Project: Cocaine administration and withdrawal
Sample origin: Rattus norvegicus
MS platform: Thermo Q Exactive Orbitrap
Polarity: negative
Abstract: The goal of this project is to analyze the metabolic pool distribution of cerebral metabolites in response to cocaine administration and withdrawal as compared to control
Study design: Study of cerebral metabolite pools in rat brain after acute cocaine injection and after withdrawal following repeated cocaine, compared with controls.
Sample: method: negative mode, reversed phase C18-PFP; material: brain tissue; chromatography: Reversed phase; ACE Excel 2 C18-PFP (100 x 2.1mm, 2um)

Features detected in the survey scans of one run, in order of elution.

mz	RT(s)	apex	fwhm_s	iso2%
397.2	139	1.6e4	2	-
188.1	139	1.0e4	2	-
413.3	139	7.1e3	2	-
269.2	139	6.8e3	3	-
341.1	139	6.1e3	3	-
328.1	140	1.5e4	2	-
494.0	140	7.0e3	3	-
493.3	140	6.6e3	3	-
453.1	140	6.6e3	3	-
329.2	140	6.1e3	3	-
680.1	140	5.7e3	3	-
299.1	140	1.3e4	3	-
550.3	140	9.1e3	2	-
287.1	140	8.7e3	3	-
342.2	140	6.4e3	3	-
506.2	140	6.3e3	3	-
358.1	141	2.1e4	2	-
617.1	141	1.1e4	3	-
376.1	141	1.1e4	2	-
658.0	141	8.3e3	2	-
398.2	141	7.9e3	4	-
253.1	141	7.4e3	2	-
348.0	141	6.1e3	2	-
258.2	141	3.0e4	2	-
233.1	141	1.4e4	2	-
388.1	141	8.2e3	2	-
477.3	141	3.1e4	2	-
418.2	141	1.6e4	2	-
265.1	141	1.0e4	2	-
244.1	141	8.6e3	3	-
221.1	142	7.7e3	2	-
373.1	142	3.0e4	3	-
666.1	142	7.8e3	3	-
971.3	142	6.8e3	2	-
792.4	142	6.4e3	6	-
394.2	143	7.4e3	2	-
468.2	143	7.3e3	2	-
395.2	143	6.7e3	3	-
248.0	143	3.2e4	2	-
272.1	143	1.5e4	2	-
